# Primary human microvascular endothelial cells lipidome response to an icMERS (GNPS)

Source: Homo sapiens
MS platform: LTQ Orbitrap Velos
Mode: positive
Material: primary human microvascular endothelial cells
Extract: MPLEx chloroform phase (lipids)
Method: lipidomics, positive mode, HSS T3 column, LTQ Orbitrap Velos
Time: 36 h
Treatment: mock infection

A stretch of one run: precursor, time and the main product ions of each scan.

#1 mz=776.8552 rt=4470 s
minor (<20%): 356.3935. major (>20%): 300.3161	759.0197	759.8796.

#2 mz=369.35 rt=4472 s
major (>20%): 135.0802	147.1249	149.1718	161.1359	175.1506	189.1700	203.1759	219.1878	233.2143	243.2281	257.2358	259.2279	273.2653	287.3194.

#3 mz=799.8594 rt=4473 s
minor (<20%): 491.5980	533.5522	547.5859	561.6918	575.6591	589.6837	603.7231	617.7367	645.6234	673.7415	687.7573	715.8851	782.7073. major (>20%): 781.8820.

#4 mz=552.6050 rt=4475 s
minor (<20%): 297.3571. major (>20%): 296.3427	356.4190	534.6429	535.6291.

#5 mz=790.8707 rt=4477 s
minor (<20%): 552.6215. major (>20%): 592.7615	605.7104	772.9528	773.9399.

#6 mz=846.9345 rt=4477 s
minor (<20%): 534.5974	535.6003	562.6287	576.6440	590.6595	591.6632	592.6669	594.6545	828.9274	829.9294	830.9339. major (>20%): 846.9359.

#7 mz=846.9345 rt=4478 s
minor (<20%): 534.4372	830.2144. major (>20%): 535.1182	591.0129	829.1995.

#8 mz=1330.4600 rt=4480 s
major (>20%): 665.2333	665.9047	666.6678.

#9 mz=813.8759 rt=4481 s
minor (<20%): 184.0759	505.6117	547.6580	561.6147	575.7086	589.7932	603.7630	673.8569	687.7696	715.9160	729.9590	743.8069	758.0098. major (>20%): 796.0007.

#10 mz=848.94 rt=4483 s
minor (<20%): 534.8781	535.9662	590.8349	591.4373. major (>20%): 592.0555	830.2294.

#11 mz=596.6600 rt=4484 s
major (>20%): 356.4990	357.4881	358.4482.

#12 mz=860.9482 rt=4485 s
minor (<20%): 370.3779	841.9955. major (>20%): 843.2170	843.9632.

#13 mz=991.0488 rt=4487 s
major (>20%): 591.6459	689.5731	690.7578	691.8467	703.6550	717.8148	731.8242	908.0613	926.0923	935.0474	938.0344	956.1802	973.0962	974.0834.

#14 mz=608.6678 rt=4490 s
minor (<20%): 296.3306	338.3774	352.3933	356.3881	370.4036	408.4558	454.4969	590.6589. major (>20%): 328.3567	608.6691.

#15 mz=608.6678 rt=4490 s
minor (<20%): 370.4340	590.7573	591.7704. major (>20%): 328.3983.

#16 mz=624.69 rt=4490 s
minor (<20%): 338.3770	340.3841	624.6970. major (>20%): 300.3252	301.3285	302.3318	339.3806.

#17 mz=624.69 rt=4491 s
minor (<20%): 339.3937. major (>20%): 300.3563	301.3410	302.3114.

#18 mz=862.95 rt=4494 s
minor (<20%): 370.6920	563.6864	844.1898. major (>20%): 845.4464	846.0698.

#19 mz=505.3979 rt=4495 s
minor (<20%): 193.1031	221.0309	253.2814	266.2336	281.2791	393.3321	429.3258	445.5150	447.2422	449.5002	460.5433	496.5232. major (>20%): 487.5393	488.4250.

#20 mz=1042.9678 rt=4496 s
minor (<20%): 95.0850	97.1007	109.1008	111.1165	121.1007	123.1165	135.1166	149.1320	293.2834	321.3143	659.5970	743.6876. major (>20%): 687.6262	715.6580.

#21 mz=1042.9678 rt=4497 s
minor (<20%): 659.6405	743.7623. major (>20%): 687.6592	715.7110	1026.0129.

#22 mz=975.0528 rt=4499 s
minor (<20%): 217.1505	629.6705	899.2169	912.2491	915.1796	919.0969	929.2194	941.3188	943.1577	956.4705. major (>20%): 922.1243	940.1686	957.2008	958.1754.

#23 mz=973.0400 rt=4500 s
minor (<20%): 590.7815	632.9199	664.8757	704.6263	899.1607	913.1829	914.1498	917.2578	920.2408	937.2006	945.1213. major (>20%): 938.1542	955.1680	956.2048.

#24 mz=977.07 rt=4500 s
major (>20%): 123.1165	152.0416	246.9359	290.0757	343.8142	441.4572	494.5753	504.0346	653.8998	765.1407	770.3470	868.7897	921.8182	959.0825.

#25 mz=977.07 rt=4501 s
minor (<20%): 921.8914	941.0222	942.0605	959.9588. major (>20%): 959.0294.

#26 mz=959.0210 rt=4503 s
minor (<20%): 906.0119	923.4026	941.1608. major (>20%): 924.0218	942.0305.

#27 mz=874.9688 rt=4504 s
minor (<20%): 184.0730	267.2673	300.3245	522.5949	562.6271	578.6551	579.6589	590.6573	618.6887	856.9533	857.9581. major (>20%): 874.9647.

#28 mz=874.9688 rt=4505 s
minor (<20%): 562.7751	575.6595	577.6141	590.6842	601.6778	603.6296	840.1047	856.3088. major (>20%): 857.2016	857.9952.

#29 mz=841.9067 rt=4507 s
minor (<20%): 533.6134	589.6550	603.7151	631.7863	645.6655	659.7679	673.8157	687.7789	701.8259	715.8754	757.8860	771.9532	785.8392. major (>20%): 823.9175.

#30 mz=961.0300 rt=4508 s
minor (<20%): 95.0851	97.1006	109.1003	111.1164	123.1166	143.9676	163.1468	217.0093	300.3293	338.4201	356.3849	639.7722	661.6065. major (>20%): 961.0297.

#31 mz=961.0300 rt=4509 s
minor (<20%): 908.2083	943.3463. major (>20%): 926.0907	944.1441.

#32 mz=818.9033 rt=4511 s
minor (<20%): 580.6464	633.7079. major (>20%): 801.0715	802.0080.

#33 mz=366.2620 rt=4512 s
minor (<20%): 80.1050	201.0248	208.2115	253.8425	255.1583	279.2321	311.1100	331.2933. major (>20%): 308.9844	322.3889	340.1959	348.3902	349.3929.

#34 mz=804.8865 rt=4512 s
minor (<20%): 272.2944	282.3150	296.3307	301.3286	328.3567	786.8768	787.8796. major (>20%): 300.3254	804.8877.

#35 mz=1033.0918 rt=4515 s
minor (<20%): 733.0516	945.1953	962.1590	970.1420	997.2033. major (>20%): 731.9901	760.9021	968.1238	980.2441	984.1487	998.3307	1000.0073	1015.1677	1016.0914.

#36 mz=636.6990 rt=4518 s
minor (<20%): 328.3838	440.5329. major (>20%): 618.8144	619.8162.

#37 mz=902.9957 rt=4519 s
major (>20%): 603.5683	885.0472	886.0255.

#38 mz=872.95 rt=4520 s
minor (<20%): 575.5889	599.5873	687.7717	774.8994	838.0184. major (>20%): 855.0461	855.9661.

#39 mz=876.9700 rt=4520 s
minor (<20%): 352.3938	562.6281	564.6351	590.6592	592.6662	618.6904	620.6971	647.7247	858.9641. major (>20%): 563.6311	591.6628	619.6934	857.9606	876.9723.

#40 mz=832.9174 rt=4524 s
minor (<20%): 328.4085. major (>20%): 184.0963	815.2282	815.9558.

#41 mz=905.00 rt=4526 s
minor (<20%): 356.3695	577.6319	603.6078	604.5969	886.0046. major (>20%): 605.6308	887.4111	888.0844.

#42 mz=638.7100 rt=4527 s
minor (<20%): 620.7367. major (>20%): 356.4210	357.4161	358.3988.

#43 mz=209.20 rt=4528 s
major (>20%): 149.0260	167.0143	191.1482.

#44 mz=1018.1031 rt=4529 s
minor (<20%): 605.6190	717.7919	719.8614	745.7468	964.0416	983.1489	984.1149	1002.1440. major (>20%): 1001.0992.

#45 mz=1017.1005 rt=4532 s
minor (<20%): 717.8865	941.1770	943.3944	946.7775	964.2068. major (>20%): 982.0650	999.1631	1000.1220.

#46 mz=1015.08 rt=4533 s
minor (<20%): 510.5905	659.7115	687.7045	715.7666	717.9127	882.9713	941.2615	955.1127	962.1064	981.2659. major (>20%): 979.2059	980.1664	997.1021	998.0541.

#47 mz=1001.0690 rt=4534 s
minor (<20%): 927.1589	948.1197	965.2739. major (>20%): 966.1848	983.2388	984.2009.

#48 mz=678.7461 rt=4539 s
minor (<20%): 310.3814	356.4248	660.9720	661.7710. major (>20%): 272.3340	300.3407.

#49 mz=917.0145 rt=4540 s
minor (<20%): 882.0686. major (>20%): 899.1121	900.0345.

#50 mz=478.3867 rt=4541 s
minor (<20%): 92.8936	124.0054	168.9598	251.9771	270.3300	289.0434	360.8391	372.1248	419.8514. major (>20%): 102.1273	103.1306	167.9934.

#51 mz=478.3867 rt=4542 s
minor (<20%): 141.1405	279.2431	337.1805	379.0944	404.4847	417.3757	419.3987	420.4493	421.2576	432.9201	447.4371	462.4802. major (>20%): 460.3719	461.3873.

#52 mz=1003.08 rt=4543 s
minor (<20%): 929.2170	950.3088	967.4134. major (>20%): 968.1993	985.1810	986.1962.

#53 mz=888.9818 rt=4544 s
minor (<20%): 300.3528	589.6451	853.9662	870.0690. major (>20%): 871.1134	872.0605.

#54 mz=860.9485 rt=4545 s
minor (<20%): 97.1008	185.0766	300.3257. major (>20%): 184.0730	356.3876	860.9523.

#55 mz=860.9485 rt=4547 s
major (>20%): 843.2689	843.9919.

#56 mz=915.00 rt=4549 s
minor (<20%): 578.8046	816.9714	880.1072	881.1265	885.1630. major (>20%): 897.1055	898.0930.

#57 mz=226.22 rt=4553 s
minor (<20%): 72.0725	123.1540	124.1008	125.1600	138.0161	167.1741	184.2284	185.1050	194.1815. major (>20%): 86.1121	164.1661	169.2071	208.1839	209.1862.

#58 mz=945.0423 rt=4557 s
minor (<20%): 925.9503. major (>20%): 927.2112	928.0122.

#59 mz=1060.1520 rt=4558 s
minor (<20%): 1025.2113	1026.1694	1044.0929. major (>20%): 1043.1996.

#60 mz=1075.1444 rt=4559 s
minor (<20%): 691.8894	968.2072	1004.1887	1012.2232	1024.1780. major (>20%): 773.8060	991.5745	998.0989	1010.2287	1022.1849	1028.0746	1040.2814	1057.4161	1058.3123.

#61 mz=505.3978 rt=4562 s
minor (<20%): 109.1134	274.9559	364.2826	421.6827	431.3278	445.5431	447.6503	449.4665	478.6701	488.3528	489.2513. major (>20%): 151.1524	487.5867	496.9393.

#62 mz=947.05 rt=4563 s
minor (<20%): 927.9790. major (>20%): 929.1426	930.1485.

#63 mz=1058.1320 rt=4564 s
minor (<20%): 808.7394	983.2754	984.1773	996.3116	1002.9475	1004.1637	1023.2421	1042.9230. major (>20%): 1006.0974	1024.2013	1041.2241	1042.2456.

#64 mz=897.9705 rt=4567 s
minor (<20%): 393.4443	505.5243	603.6168	617.6141	645.8104	701.7317	715.8835	729.8631	743.9025	785.9630	813.9323	842.0355	880.9265. major (>20%): 880.0143.

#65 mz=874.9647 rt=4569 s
minor (<20%): 356.4223	575.5292	577.6207	601.6122	603.6948	689.7936. major (>20%): 856.9638	858.0182.

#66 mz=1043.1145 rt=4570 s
major (>20%): 129.8944	147.0964	227.2460	243.2003	260.3072	321.0283	386.3504	478.7207	536.4376	657.6231	658.4352	881.3508	969.0748	1025.1019.

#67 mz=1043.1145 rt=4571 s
minor (<20%): 969.1737	990.0976	1025.1251. major (>20%): 1008.1183	1026.1490.

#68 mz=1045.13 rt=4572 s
minor (<20%): 971.1662	1010.8660. major (>20%): 992.2070	1010.1577	1027.5062	1028.2482.

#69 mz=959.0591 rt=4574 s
minor (<20%): 95.0850	97.1005	109.1007	123.1167	125.1319	137.1312	282.3151	285.9048	301.2324	445.7834	589.3435	743.0305. major (>20%): 111.1165	959.0488.

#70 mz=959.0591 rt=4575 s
minor (<20%): 631.6870	659.7100	924.1226	940.7427. major (>20%): 941.5469	942.1849.

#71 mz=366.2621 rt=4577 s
minor (<20%): 223.1161	263.2414	296.0372	298.3317	306.1009	310.3693	321.7039	322.3212	330.2610	339.1972. major (>20%): 309.1170	340.1815	348.2727.

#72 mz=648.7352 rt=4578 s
minor (<20%): 648.2369. major (>20%): 648.9344.

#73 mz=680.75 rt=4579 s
minor (<20%): 680.7579. major (>20%): 356.3881	357.3911	358.3941.

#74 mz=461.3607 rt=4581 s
minor (<20%): 149.0924	403.0592	419.1647	443.3485. major (>20%): 85.0941	99.1085	141.1167	155.1530	289.2727	303.1226	307.1757	321.3522.

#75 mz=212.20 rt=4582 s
minor (<20%): 113.1315	136.1691	140.1111	166.9350	171.1610. major (>20%): 58.0173	126.1207	141.1332	152.1850	153.1952	166.2165	179.2129	194.2145	195.2491.

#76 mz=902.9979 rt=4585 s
minor (<20%): 590.6701	591.7054	603.5735. major (>20%): 885.1783	886.0287.

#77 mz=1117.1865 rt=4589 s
minor (<20%): 948.9971	1001.2224	1043.0790	1062.1030. major (>20%): 1010.1117	1034.1296	1046.2711	1052.1666	1054.0927	1064.2438	1081.1333	1082.2214	1099.1921	1100.0626.

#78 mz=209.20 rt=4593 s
major (>20%): 149.0450	167.0042	191.0822.

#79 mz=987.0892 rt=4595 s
minor (<20%): 300.3691	370.4418	659.8008	951.2140	968.6292. major (>20%): 969.3567	970.1027.

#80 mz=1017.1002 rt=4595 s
major (>20%): 134.0693	140.0499	201.1267	231.8253	302.8979	436.6660	599.0255	611.9530	657.6014	670.9207	681.6482	793.4788	858.4045	863.5451.

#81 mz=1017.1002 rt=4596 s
minor (<20%): 999.4572. major (>20%): 1000.1122.

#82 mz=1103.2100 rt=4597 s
minor (<20%): 1067.1959	1068.1321. major (>20%): 1085.2748.

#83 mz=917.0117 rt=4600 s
minor (<20%): 594.7170	882.0990	898.1163. major (>20%): 899.1697	900.0378.

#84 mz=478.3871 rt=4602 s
minor (<20%): 109.0890	123.1469	168.0606	304.3530	351.7178	356.4221	418.3085	420.2878	421.2456	443.3255	444.4243	462.1352. major (>20%): 460.3986	461.3063.

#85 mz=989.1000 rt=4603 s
minor (<20%): 914.2987	970.6057. major (>20%): 971.9456.

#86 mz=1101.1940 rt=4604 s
minor (<20%): 716.0254	800.0761	801.8368	869.5157	906.0955	1025.4308	1038.2749	1065.3622	1082.3577. major (>20%): 1048.2343	1066.2273	1083.3257	1084.3433	1101.1906.

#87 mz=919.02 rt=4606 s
minor (<20%): 617.6155	619.8304	681.6100	884.1768	900.4855	902.5692. major (>20%): 901.8709.

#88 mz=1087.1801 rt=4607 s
minor (<20%): 1034.2448	1069.1105	1069.7224. major (>20%): 1052.1332	1070.3416.

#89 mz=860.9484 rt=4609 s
minor (<20%): 184.0730	282.3150	296.3305	328.3568	338.3777	352.3931	356.3881	842.9401. major (>20%): 300.3254	860.9491.

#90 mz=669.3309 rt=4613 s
minor (<20%): 277.2889	650.6570. major (>20%): 295.2082	340.0399	552.7191	652.0317.

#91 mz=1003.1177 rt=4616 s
minor (<20%): 520.6346	589.6422	634.7997	689.8093	878.1968	915.9630	950.7704	984.5956. major (>20%): 245.2213	625.5598	664.7025	702.1445	985.4012	986.1409.
